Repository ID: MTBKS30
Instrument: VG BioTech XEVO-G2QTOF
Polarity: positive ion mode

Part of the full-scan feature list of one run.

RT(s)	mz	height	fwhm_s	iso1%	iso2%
171	179.033	1.2e3	2	-	-
171	1415.408	4.5e2	1	-	-
171	499.115	6.8e2	1	-	-
171	1415.365	1.1e3	4	-	-
171	736.155	5.6e2	2	53	-
171	747.164	4.3e2	2	-	-
171	689.165	6.8e2	1	-	-
171	516.122	1.2e3	5	-	-
171	487.125	1.3e3	7	-	-
171	1416.380	8.6e2	3	-	-
171	659.159	4.9e2	3	-	-
172	689.175	6.2e2	1	-	-
172	726.228	4.9e2	1	-	-
172	660.176	1.0e3	2	38	-
172	448.119	5.9e2	1	-	-
172	250.142	4.4e2	2	-	-
172	971.318	6.7e2	1	-	-
172	706.171	5.7e2	5	-	-
172	487.133	7.7e2	1	-	-
173	178.057	1.4e3	3	-	-
173	516.133	7.5e2	1	-	-
173	224.129	5.2e2	2	-	-
173	619.251	9.7e2	3	25	-
173	971.334	7.0e2	3	-	-
173	142.086	1.1e3	3	-	-
173	1417.428	5.2e2	1	-	-
173	693.196	1.1e3	4	-	-
173	595.260	1.3e3	4	-	-
173	1418.373	8.6e2	1	-	-
173	448.118	4.9e2	1	-	-
174	711.212	1.1e3	2	-	-
174	189.091	5.7e2	3	-	-
174	1416.357	5.0e2	1	-	-
174	660.179	5.8e2	1	-	-
174	973.311	4.8e2	1	-	-
174	355.110	5.0e2	1	-	-
175	250.138	4.4e2	1	-	-
175	711.201	7.7e2	1	-	-
175	487.121	7.3e2	2	-	-
175	280.118	1.3e3	3	-	-
176	147.082	4.9e2	1	-	-
176	466.106	1.1e3	3	-	-
176	487.128	7.3e2	1	-	-
176	189.091	9.9e2	3	-	-
176	773.214	1.1e3	1	-	-
176	707.169	1.2e3	2	-	-
176	660.186	4.7e2	1	-	-
177	147.080	1.0e3	1	11	-
177	666.217	6.4e2	1	-	-
177	223.132	6.5e2	4	-	-
177	307.174	5.6e2	2	-	-
177	161.095	4.8e2	2	-	-
177	295.064	9.2e2	1	-	-
177	147.077	1.0e3	1	-	-
177	165.090	5.9e2	3	-	-
177	666.226	6.0e2	2	-	-
177	171.138	5.5e2	2	-	-
177	307.177	4.4e2	1	-	-
178	517.145	7.1e2	3	-	-
178	205.124	6.5e2	2	-	-
178	515.129	9.6e2	1	-	-
178	654.208	4.8e2	1	-	-
178	205.122	8.2e2	3	15	-
178	515.108	9.0e2	2	33	-
178	181.084	4.5e2	4	-	-
178	517.122	6.2e2	2	-	-
179	629.156	6.5e2	1	-	-
179	487.128	4.3e2	2	-	-
179	515.118	1.4e3	4	-	-
179	388.157	5.5e2	1	-	-
179	544.199	6.7e2	1	-	-
179	692.214	5.2e2	1	-	-
179	209.154	4.8e2	4	-	-
179	708.189	5.0e2	1	-	-
179	705.168	7.4e2	5	-	-
179	684.238	4.4e2	2	-	-
179	544.205	9.8e2	3	-	-
179	692.182	6.3e2	1	-	-
180	487.118	4.6e2	2	-	-
180	225.146	5.8e2	3	-	-
180	161.060	4.9e2	3	-	-
180	596.248	4.4e2	3	-	-
180	596.258	6.0e2	1	-	-
180	649.230	6.0e2	1	-	-
180	649.219	6.5e2	3	-	-
180	518.135	4.8e2	1	26	-
180	660.181	4.8e2	2	-	-
181	710.202	9.8e2	2	-	-
181	493.217	5.9e2	1	-	-
181	579.212	7.2e2	2	-	-
181	596.270	4.7e2	1	-	-
181	632.282	4.7e2	4	-	-
181	499.118	4.4e2	1	-	-
181	535.144	7.2e2	2	-	-
181	273.060	7.1e2	2	-	-
181	387.149	4.8e2	1	-	-
181	266.158	1.2e3	1	-	-
181	707.187	1.0e3	1	-	-
181	648.232	5.6e2	1	-	-
181	209.152	4.4e2	1	-	-
181	158.961	8.4e2	8	-	-
181	177.055	6.3e2	2	-	-
181	710.192	7.8e2	1	-	-
181	535.136	5.2e2	1	40	-
182	365.137	5.4e2	2	-	-
182	130.967	5.0e2	3	-	-
182	164.044	4.5e2	2	-	-
182	266.154	7.4e2	1	-	-
182	579.204	6.8e2	1	-	-
182	493.212	6.5e2	1	50	-
182	318.156	6.0e2	1	-	-
182	110.020	5.1e2	2	-	-
182	693.200	5.9e2	2	-	-
182	197.080	6.6e2	2	-	-
182	447.114	7.7e2	2	-	-
182	658.155	5.3e2	1	-	-
182	318.153	8.8e2	1	-	-
182	627.165	4.7e2	1	-	-
182	130.159	4.3e2	3	-	-
183	153.127	6.4e2	3	-	-
183	144.081	6.2e2	2	-	-
183	443.225	1.0e3	2	-	-
183	499.193	4.7e2	1	43	-
183	499.199	6.2e2	1	-	-
183	394.062	5.0e2	1	-	-
183	579.213	5.5e2	1	-	-
183	1087.249	5.0e2	1	-	-
184	394.061	7.6e2	2	-	-
184	1117.226	9.8e2	1	-	-
184	543.137	7.4e2	2	-	-
184	395.059	5.5e2	1	-	-
184	354.089	5.3e2	1	-	-
184	499.125	5.7e2	3	29	-
184	1063.291	4.5e2	1	-	-
184	763.114	9.5e2	3	23	-
184	179.033	6.4e2	3	-	-
184	354.087	5.8e2	1	-	-
184	735.153	5.7e2	1	60	-
184	135.043	7.7e2	3	-	-
185	736.658	1.2e3	4	-	-
185	913.702	6.7e2	2	64	-
185	1118.203	6.2e2	2	-	-
185	323.053	4.2e2	2	-	-
185	175.148	5.9e2	3	-	-
185	169.047	5.2e2	2	-	-
185	558.110	1.1e3	3	81	-
185	515.116	1.3e3	2	-	-
185	338.092	4.8e2	2	-	-
185	358.112	4.7e2	2	-	-
185	543.141	5.3e2	1	-	-
185	1117.209	1.1e3	2	-	-
185	558.609	6.1e2	2	-	-
186	560.614	1.2e3	4	51	-
186	354.091	6.5e2	1	-	-
186	705.168	6.3e2	1	-	-
186	601.081	5.5e2	2	-	-
186	913.196	5.4e2	2	67	-
186	668.242	5.0e2	1	-	-
186	403.191	6.9e2	1	-	-
186	543.127	6.4e2	1	-	-
186	251.137	1.0e3	1	19	-
186	515.133	4.8e2	0	-	-
186	551.130	4.4e2	2	46	-
186	401.164	9.3e2	3	-	-
186	543.633	6.3e2	3	-	-
186	913.700	5.7e2	2	-	-
186	705.165	7.0e2	1	-	-
187	543.134	8.1e2	2	47	-
187	762.110	4.6e2	1	-	-
187	1116.207	1.2e3	1	-	-
187	394.055	6.7e2	1	-	-
187	763.110	5.7e2	3	-	-
187	506.201	4.8e2	1	-	-
187	227.088	4.7e2	1	-	-
187	594.256	4.5e2	1	-	-
187	193.049	4.6e2	3	-	-
187	913.714	4.9e2	2	-	-
187	713.156	4.7e2	1	-	-
187	668.233	4.4e2	1	-	-
187	257.163	6.0e2	1	-	-
187	401.171	4.6e2	1	-	-
187	257.154	7.0e2	2	-	-
187	227.091	5.7e2	2	-	-
187	632.283	5.6e2	2	-	-
187	220.152	4.7e2	3	-	-
187	515.122	4.6e2	1	-	-
187	251.138	1.4e3	4	-	-
187	517.134	8.1e2	3	-	-
187	279.167	7.1e2	3	-	-
187	528.209	7.2e2	1	-	-
187	179.031	6.8e2	1	-	-
187	273.060	6.5e2	3	-	-
187	153.090	5.3e2	3	-	-
187	378.212	4.4e2	3	-	-
187	310.146	5.6e2	3	-	-
187	388.141	4.3e2	1	-	-
188	171.101	5.0e2	3	-	-
189	449.107	5.4e2	2	-	-
189	426.173	5.1e2	2	-	-
189	175.148	5.3e2	3	-	-
189	147.043	4.6e2	4	-	-
189	693.209	4.5e2	3	-	-
189	595.202	6.4e2	2	-	-
189	191.143	4.4e2	4	-	-
189	264.123	6.0e2	3	-	-
189	707.179	7.8e2	3	-	-
189	225.150	6.8e2	2	-	-
189	388.151	5.1e2	1	-	-
190	612.162	7.2e2	1	-	-
190	597.179	5.1e2	3	-	-
190	402.184	8.1e2	3	36	-
190	473.245	4.3e2	4	-	-
190	318.097	4.3e2	1	-	-
190	354.096	4.7e2	1	-	-
190	265.158	8.7e2	1	-	-
190	579.274	6.5e2	1	-	-
190	303.101	8.3e2	2	-	-
190	705.166	7.5e2	3	45	-
190	387.199	6.7e2	2	-	-
191	209.153	8.5e2	3	-	-
191	256.157	5.4e2	1	-	-
191	133.065	5.1e2	3	-	-
191	709.184	1.1e3	1	-	-
191	632.274	6.3e2	1	-	-
191	393.054	5.7e2	1	-	-
191	265.154	1.1e3	2	-	-
191	227.164	5.9e2	2	-	-
191	443.218	4.3e2	1	-	-
191	607.151	6.0e2	3	-	-
191	632.285	5.2e2	2	-	-
191	181.085	7.9e2	2	-	-
191	393.060	5.6e2	2	-	-
192	663.208	4.7e2	2	-	-
192	641.164	6.9e2	1	-	-
192	353.092	6.5e2	1	-	-
192	707.176	6.3e2	1	-	-
192	579.261	4.4e2	1	-	-
192	219.101	1.3e3	3	-	-
192	251.139	1.3e3	11	-	-
192	484.210	4.4e2	1	-	-
193	578.250	6.6e2	1	-	-
193	596.258	5.4e2	2	-	-
193	641.172	9.0e2	2	-	-
193	443.225	6.9e2	3	-	-
193	353.088	5.9e2	1	-	-
193	685.237	1.1e3	2	-	-
193	229.155	9.6e2	3	-	-
193	495.218	8.9e2	6	-	-
193	265.149	6.7e2	0	30	-
193	440.148	5.3e2	2	-	-
193	209.117	9.8e2	3	-	-
193	596.266	4.6e2	1	-	-
193	225.143	4.5e2	1	-	-
194	265.154	9.6e2	3	-	-
194	207.066	5.7e2	3	-	-
194	473.249	9.0e2	3	21	-
194	685.225	5.8e2	1	-	-
194	177.054	7.5e2	4	-	-
194	446.181	7.0e2	3	26	-
194	307.175	4.6e2	3	-	-
195	208.141	4.6e2	3	-	-
195	287.106	4.7e2	2	-	-
195	225.149	1.1e3	3	18	-
195	476.192	8.0e2	2	-	-
195	177.056	5.8e2	2	-	-
195	684.242	6.5e2	1	-	-
195	175.147	4.9e2	2	-	-
195	608.236	7.7e2	2	-	-
195	638.236	7.0e2	0	-	-
195	705.166	4.5e2	2	-	-
196	315.139	6.2e2	1	19	-
196	259.081	9.2e2	2	-	-
196	608.242	6.1e2	1	-	-
196	369.117	4.3e2	2	-	-
196	457.074	5.0e2	1	-	-
196	265.152	6.7e2	1	-	-
196	442.118	6.1e2	3	-	-
196	456.064	5.8e2	2	-	-
196	421.191	9.4e2	1	-	-
196	219.101	4.9e2	2	-	-
196	705.185	4.3e2	1	-	-
197	456.072	7.9e2	3	-	-
197	449.220	5.4e2	1	-	-
197	830.292	4.4e2	1	-	-
197	403.154	4.4e2	2	-	-
197	97.027	5.8e2	2	-	-
197	205.085	5.0e2	3	-	-
197	147.116	5.7e2	2	-	-
197	595.194	4.4e2	1	-	-
197	209.154	4.8e2	2	-	-
197	594.255	8.1e2	1	-	-
197	127.038	5.9e2	4	-	-
197	145.049	6.8e2	4	-	-
197	423.176	6.8e2	1	-	-
197	594.198	4.6e2	2	-	-
198	326.144	6.8e2	2	-	-
198	206.079	6.2e2	1	-	-
198	709.195	5.8e2	3	-	-
198	163.060	4.3e2	2	-	-
198	423.183	8.1e2	2	-	-
198	195.066	4.6e2	2	-	-
198	448.214	9.5e2	1	-	-
198	140.072	5.7e2	2	-	-
198	265.153	5.4e2	1	-	-
198	158.963	4.6e2	1	-	-
198	302.124	6.2e2	4	-	-
198	308.195	5.6e2	0	-	-
198	207.099	4.3e2	1	-	-
198	273.180	1.1e3	2	-	-
198	206.081	7.9e2	2	-	-
198	369.116	5.7e2	3	-	-
198	227.131	9.6e2	1	-	-
198	441.119	4.3e2	1	-	-
199	182.081	1.2e3	2	-	-
199	140.069	5.5e2	2	-	-
199	468.208	5.4e2	3	-	-
199	871.228	4.9e2	1	44	-
199	344.148	1.0e3	3	-	-
199	427.132	4.6e2	1	-	-
199	597.166	5.5e2	3	-	-
199	308.198	5.7e2	2	-	-
199	265.151	5.3e2	1	-	-
199	369.124	5.2e2	1	-	-
199	164.043	4.7e2	1	-	-
199	359.164	4.5e2	1	-	-
199	273.181	8.6e2	1	-	-
199	343.175	4.8e2	2	-	-
200	709.193	5.0e2	1	-	-
200	290.081	4.6e2	1	-	-
200	476.199	5.3e2	0	-	-
200	579.269	4.7e2	1	-	-
200	359.168	6.2e2	1	-	-
200	131.049	6.0e2	3	-	-
200	265.156	5.3e2	1	-	-
200	163.073	4.8e2	1	-	-
200	175.039	4.7e2	1	-	-
200	694.232	4.8e2	1	-	-
201	308.095	6.5e2	1	-	-
201	291.173	6.8e2	1	-	-
201	175.037	4.7e2	1	-	-
201	245.094	4.4e2	2	-	-
201	226.078	5.1e2	2	-	-
201	472.232	7.2e2	1	-	-
201	167.107	5.7e2	1	-	-
201	694.214	9.3e2	2	58	-
201	697.162	5.6e2	1	-	-
201	195.064	1.0e3	3	-	-
201	179.106	8.5e2	3	-	-
201	175.039	5.2e2	0	-	-
201	137.059	4.4e2	3	-	-
201	434.241	4.4e2	3	-	-
201	638.253	8.1e2	3	-	-
201	158.961	7.3e2	5	-	-
201	314.145	5.8e2	1	-	-
201	290.085	7.5e2	2	-	-
202	210.120	4.8e2	2	-	-
202	191.106	1.2e3	4	-	-
202	427.135	7.7e2	3	-	-
202	638.246	9.1e2	2	34	-
202	579.264	9.0e2	4	-	-
202	199.133	6.7e2	1	-	-
202	167.105	5.7e2	1	-	-
202	265.154	5.3e2	1	-	-
202	422.229	4.8e2	2	-	-
202	481.177	7.6e2	2	-	-
202	314.137	6.5e2	2	-	-
202	173.132	8.5e2	3	-	-
202	207.136	6.1e2	2	-	-
202	167.109	5.8e2	1	-	-
202	434.235	4.7e2	1	-	-
202	468.209	5.7e2	2	-	-
202	638.234	4.3e2	1	-	-
203	661.190	6.1e2	2	-	-
203	400.162	6.8e2	1	37	-
203	261.087	1.3e3	3	-	-
203	472.232	7.3e2	1	-	-
203	356.106	1.4e3	3	-	-
203	245.090	4.9e2	2	-	-
203	212.163	9.0e2	3	-	-
203	435.158	5.0e2	1	-	-
203	449.041	8.1e2	3	-	-
203	308.098	7.0e2	2	-	-
203	394.060	4.8e2	1	-	-
203	391.042	1.3e3	3	-	-
203	370.114	1.2e3	2	-	-
203	191.143	9.1e2	5	-	-
203	175.060	5.9e2	3	-	-
204	400.159	1.1e3	3	-	-
204	157.049	6.3e2	3	-	-
204	329.111	4.7e2	2	-	-
204	449.034	4.4e2	1	-	-
204	492.152	1.1e3	2	25	10
204	212.168	7.3e2	1	-	-
204	227.161	4.3e2	1	-	-
204	180.037	7.1e2	3	-	-
204	303.101	9.4e2	2	23	-
204	762.111	7.8e2	3	-	-
204	559.613	7.1e2	1	50	-
204	760.102	5.5e2	1	55	-
204	398.144	1.3e3	2	-	-
